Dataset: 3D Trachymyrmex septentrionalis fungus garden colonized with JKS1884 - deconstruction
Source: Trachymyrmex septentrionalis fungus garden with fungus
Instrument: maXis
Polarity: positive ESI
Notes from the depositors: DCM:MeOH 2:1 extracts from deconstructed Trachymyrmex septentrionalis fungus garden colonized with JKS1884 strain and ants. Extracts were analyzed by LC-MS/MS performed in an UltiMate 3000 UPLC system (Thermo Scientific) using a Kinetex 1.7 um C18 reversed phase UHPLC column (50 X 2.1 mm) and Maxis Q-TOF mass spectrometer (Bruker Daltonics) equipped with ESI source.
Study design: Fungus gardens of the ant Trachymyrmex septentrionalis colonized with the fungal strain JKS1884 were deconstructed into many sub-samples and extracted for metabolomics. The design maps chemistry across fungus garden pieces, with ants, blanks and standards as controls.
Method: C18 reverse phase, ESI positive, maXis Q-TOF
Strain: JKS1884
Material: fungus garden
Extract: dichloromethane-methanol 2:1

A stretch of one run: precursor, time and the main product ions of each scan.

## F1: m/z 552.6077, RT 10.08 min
msms <- data.frame(mz = c(550.6240, 552.6037, 296.3296, 267.2684, 356.3863, 297.3312, 357.3885, 534.5995, 254.2894, 300.3242, 284.3318, 268.2735, 535.6022, 298.2979, 270.3097, 548.5979, 324.3639, 339.3810),
  intensity = c(100, 57, 35, 17, 15, 11, 6, 6, 6, 6, 5, 5, 4, 3, 3, 3, 3, 3))

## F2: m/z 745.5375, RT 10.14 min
msms <- data.frame(mz = c(433.3066, 657.4462, 434.3119, 658.4511, 492.3189, 335.2213, 745.5378, 505.3296, 727.5203, 493.3204, 506.3341, 247.1286, 659.4596, 435.3205, 629.4546, 336.2197, 728.5381, 317.2105),
  intensity = c(100, 32, 27, 13, 13, 11, 8, 6, 5, 5, 5, 4, 4, 3, 3, 3, 3, 3))

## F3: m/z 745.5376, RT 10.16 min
msms <- data.frame(mz = c(433.3060, 434.3108, 492.3202, 657.4512, 505.3272, 335.2205, 658.4536, 745.5392, 616.4518, 617.4517, 435.3111, 317.2119, 728.5317, 727.5371, 493.3210, 247.1291, 519.3527, 506.3330),
  intensity = c(100, 29, 20, 17, 12, 10, 9, 9, 7, 7, 5, 4, 4, 4, 4, 4, 3, 3))

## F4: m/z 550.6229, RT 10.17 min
msms <- data.frame(mz = c(550.6213, 296.3308, 267.2681, 356.3876, 534.6044, 548.6067, 300.3320, 268.2659, 297.3340, 284.3354, 282.3253, 270.3163, 268.3009, 298.3466, 370.3957, 285.3332, 123.1160, 238.2455),
  intensity = c(100, 31, 28, 8, 7, 7, 4, 4, 3, 3, 3, 3, 3, 3, 3, 3, 3, 3))

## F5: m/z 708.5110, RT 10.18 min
msms <- data.frame(mz = c(551.3280, 495.2647, 607.3902, 663.4542, 552.3314, 608.3942, 664.4572, 496.2685, 439.2025, 609.3968, 665.4616, 553.3339, 497.2717, 440.2071),
  intensity = c(100, 89, 87, 58, 37, 34, 28, 26, 15, 8, 7, 6, 5, 5))

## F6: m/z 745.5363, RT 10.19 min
msms <- data.frame(mz = c(433.3087, 616.4461, 434.3109, 505.3267, 617.4590, 492.3229, 685.4268, 745.5425, 449.3111, 335.2194, 618.4514, 506.3286, 491.3143, 307.1670, 493.3250, 325.2544, 615.4310, 657.4478),
  intensity = c(100, 69, 35, 27, 25, 23, 22, 22, 15, 15, 13, 13, 12, 11, 10, 9, 9, 8))

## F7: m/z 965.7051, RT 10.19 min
msms <- data.frame(mz = c(877.6173, 789.5272, 859.6022, 878.6235, 790.5288, 725.4951, 860.6132, 777.5260, 965.7102, 335.2180, 879.6207, 708.4913, 947.7052, 485.3629, 317.2101, 791.5394, 765.5611, 247.1303),
  intensity = c(100, 63, 63, 55, 43, 26, 23, 20, 19, 19, 15, 15, 13, 13, 13, 12, 12, 11))

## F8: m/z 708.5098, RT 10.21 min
msms <- data.frame(mz = c(551.3268, 495.2646, 607.3890, 663.4521, 552.3311, 496.2679, 608.3920, 664.4550, 439.2026, 609.3961, 553.3335, 497.2724, 665.4641, 440.2059),
  intensity = c(100, 92, 76, 47, 37, 33, 30, 20, 18, 8, 6, 5, 4, 4))

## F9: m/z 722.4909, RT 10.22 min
msms <- data.frame(mz = c(685.4344, 495.2651, 551.3286, 607.3900, 552.3290, 496.2675, 663.4540, 608.3921, 439.2009, 664.4582, 609.3978, 686.4343, 440.2054, 553.3353, 665.4657, 497.2702),
  intensity = c(100, 52, 50, 38, 18, 18, 18, 14, 10, 9, 4, 4, 3, 3, 2, 2))

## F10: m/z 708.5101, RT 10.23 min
msms <- data.frame(mz = c(551.3250, 495.2627, 607.3893, 663.4505, 608.3936, 552.3296, 496.2675, 664.4540, 439.2022, 609.3943, 553.3345, 665.4577, 440.2054, 497.2696, 383.1389),
  intensity = c(100, 87, 87, 56, 33, 32, 23, 23, 17, 8, 6, 6, 4, 4, 2))

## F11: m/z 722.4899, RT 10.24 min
msms <- data.frame(mz = c(685.4329, 551.3254, 495.2645, 607.3889, 663.4503, 552.3298, 496.2672, 608.3929, 439.2015, 664.4573, 686.4392, 553.3362, 609.3943, 497.2702),
  intensity = c(100, 50, 49, 36, 15, 14, 14, 14, 9, 8, 5, 3, 2, 2))

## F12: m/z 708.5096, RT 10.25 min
msms <- data.frame(mz = c(495.2646, 551.3273, 607.3900, 663.4521, 552.3306, 496.2679, 608.3936, 664.4552, 439.2022, 609.3945, 553.3323, 497.2720, 440.2050, 665.4607, 383.1399),
  intensity = c(100, 98, 75, 39, 35, 30, 29, 21, 20, 7, 7, 5, 5, 4, 2))

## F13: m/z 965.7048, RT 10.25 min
msms <- data.frame(mz = c(877.6161, 765.5324, 965.7039, 748.5244, 878.6169, 725.4972, 836.6138, 335.2189, 684.4918, 613.4070, 573.3765, 707.4891, 747.5211, 724.5206, 766.5238, 835.6054, 948.6995, 627.4251),
  intensity = c(100, 76, 64, 60, 56, 51, 47, 41, 35, 35, 34, 29, 28, 28, 28, 28, 27, 25))

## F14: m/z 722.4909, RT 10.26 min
msms <- data.frame(mz = c(685.4340, 551.3273, 495.2650, 607.3890, 552.3256, 496.2689, 663.4523, 608.3906, 439.2016, 686.4373, 664.4522, 665.4580, 497.2697),
  intensity = c(100, 26, 26, 13, 9, 9, 8, 7, 5, 4, 4, 2, 2))

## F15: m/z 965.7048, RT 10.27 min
msms <- data.frame(mz = c(965.7051, 877.6183, 613.4055, 765.5240, 749.5020, 878.6161, 724.5191, 748.5261, 725.5038, 335.2177, 573.3703, 653.4698, 837.5967, 766.5292, 600.4009, 401.2620, 669.4708, 726.4997),
  intensity = c(100, 97, 83, 76, 70, 68, 62, 59, 56, 54, 51, 50, 48, 47, 47, 45, 44, 43))

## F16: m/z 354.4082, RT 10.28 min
msms <- data.frame(mz = c(354.4070, 282.3115, 283.3182, 238.1222, 184.1948, 118.9687, 338.3803, 114.1267, 285.3203, 137.1352, 284.3346),
  intensity = c(100, 14, 3, 2, 2, 2, 2, 2, 2, 2, 2))

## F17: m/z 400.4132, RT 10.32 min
msms <- data.frame(mz = c(282.3144, 344.3496, 284.3316, 283.3197, 328.3611, 300.3186, 346.3473, 217.1040, 226.2537, 289.9756, 310.3375, 377.9628, 179.9755, 311.3062, 393.9620),
  intensity = c(100, 53, 15, 14, 9, 8, 6, 6, 6, 6, 5, 5, 5, 5, 5))

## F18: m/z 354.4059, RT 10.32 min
msms <- data.frame(mz = c(354.4064, 282.3148, 352.3912, 338.3784, 156.1742, 198.2236, 285.3484, 240.1267),
  intensity = c(100, 12, 4, 3, 3, 2, 2, 2))

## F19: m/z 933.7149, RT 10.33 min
msms <- data.frame(mz = c(805.5987, 806.5925, 525.3539, 207.0986, 804.5871, 807.6057, 933.7125, 915.6999, 654.4528, 709.4949, 711.4711, 503.3660, 598.3747, 808.6295, 375.2212, 597.3992, 711.5093, 736.5779),
  intensity = c(100, 53, 18, 13, 10, 10, 9, 7, 4, 4, 4, 4, 4, 4, 4, 3, 3, 3))

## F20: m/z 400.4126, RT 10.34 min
msms <- data.frame(mz = c(282.3141, 344.3478, 283.3199, 284.3266, 300.3262, 314.3311, 273.1269, 296.3297, 181.9987, 133.1015, 268.3058, 99.9501, 326.3262),
  intensity = c(100, 26, 23, 12, 11, 6, 6, 6, 6, 5, 5, 5, 5))

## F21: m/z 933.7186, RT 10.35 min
msms <- data.frame(mz = c(805.5961, 806.6000, 525.3505, 933.7062, 807.5975, 804.5789, 207.0976, 653.4338, 806.5280, 915.7329, 621.4810, 599.5118, 805.4637, 584.3707, 600.5023, 808.6001, 597.3798, 318.2054),
  intensity = c(100, 52, 16, 14, 10, 7, 7, 6, 5, 5, 4, 4, 4, 3, 3, 3, 3, 3))

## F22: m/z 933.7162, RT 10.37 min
msms <- data.frame(mz = c(805.5912, 806.5999, 525.3529, 933.7091, 807.5996, 804.5899, 207.0978, 526.3563, 597.3716, 711.4795, 208.0971, 653.4489, 747.5079, 697.4506, 621.4902, 263.2377, 584.3766, 735.5569),
  intensity = c(100, 44, 18, 15, 11, 7, 6, 6, 4, 4, 4, 4, 4, 3, 3, 3, 3, 3))

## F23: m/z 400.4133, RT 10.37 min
msms <- data.frame(mz = c(282.3131, 344.3513, 284.3322, 283.3197, 345.3546, 296.3300, 198.2301, 114.1238, 284.2811, 300.3232, 199.0757, 344.3232, 312.1335, 163.1457, 368.3965, 310.3414),
  intensity = c(100, 63, 23, 23, 13, 13, 8, 7, 7, 7, 6, 6, 6, 6, 6, 5))

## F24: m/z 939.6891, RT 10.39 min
msms <- data.frame(mz = c(853.6105, 851.6038, 805.5626, 939.6914, 854.6284, 701.4882, 629.4799, 893.6321, 461.3617, 894.6469, 811.5958, 765.5334, 684.4958, 852.5997, 335.2170, 741.5316, 723.5259, 714.4931),
  intensity = c(100, 65, 61, 52, 49, 45, 39, 38, 37, 37, 36, 34, 33, 33, 33, 32, 32, 31))

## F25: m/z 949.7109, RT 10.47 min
msms <- data.frame(mz = c(861.6218, 949.7100, 862.6182, 931.7014, 820.6181, 932.7013, 780.5923, 335.2187, 696.4957, 863.6355, 709.4995, 837.6229, 319.2212, 933.7087, 809.5854, 821.6144, 819.6066, 779.5797),
  intensity = c(100, 79, 56, 44, 33, 30, 26, 25, 22, 21, 20, 19, 18, 18, 18, 18, 16, 16))

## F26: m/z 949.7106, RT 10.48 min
msms <- data.frame(mz = c(861.6216, 949.7149, 820.6221, 862.6226, 931.6997, 932.7107, 821.6202, 637.4836, 819.6086, 319.2250, 809.5858, 638.4847, 696.4993, 863.6230, 335.2213, 837.6185, 797.5891, 669.4719),
  intensity = c(100, 89, 70, 70, 60, 40, 34, 32, 30, 28, 27, 26, 25, 22, 22, 21, 20, 20))

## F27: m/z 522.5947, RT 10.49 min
msms <- data.frame(mz = c(522.5927, 268.2976, 520.5751, 370.3746, 328.3611, 352.3566, 267.2677, 270.3140, 282.3251, 271.3169, 371.3751, 506.5638, 520.5287, 329.3505, 284.3287, 270.2853, 323.3302, 323.2170),
  intensity = c(100, 9, 8, 7, 6, 4, 3, 3, 3, 3, 2, 2, 2, 2, 2, 2, 2, 2))

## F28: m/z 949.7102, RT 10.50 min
msms <- data.frame(mz = c(949.7192, 861.6182, 820.6165, 821.6115, 862.6252, 931.6984, 637.4706, 837.6139, 709.4977, 653.4698, 319.2255, 819.6086, 932.7020, 669.4611, 638.4927, 859.6174, 947.6968, 765.5615),
  intensity = c(100, 69, 58, 47, 45, 36, 33, 33, 26, 26, 25, 21, 19, 18, 18, 17, 16, 16))

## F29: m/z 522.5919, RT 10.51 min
msms <- data.frame(mz = c(522.5957, 328.3539, 520.5802, 370.3656, 352.3537, 268.3001, 267.2745, 270.3127, 296.3317, 353.3525, 296.3088, 282.3178, 269.3038, 506.5536, 284.3345, 123.1193, 323.3346, 95.0916),
  intensity = c(100, 10, 9, 7, 7, 6, 6, 4, 4, 3, 3, 3, 3, 2, 2, 2, 2, 2))

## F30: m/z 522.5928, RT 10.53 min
msms <- data.frame(mz = c(522.5949, 268.3004, 270.3172, 352.3577, 520.5754, 239.2358, 282.3151, 284.3312, 370.3690, 269.3023, 506.5683, 328.3550, 271.3243, 356.3938, 272.2922, 270.2824, 323.3282, 371.3769),
  intensity = c(100, 8, 8, 7, 5, 5, 5, 4, 3, 3, 3, 3, 3, 2, 2, 2, 2, 2))
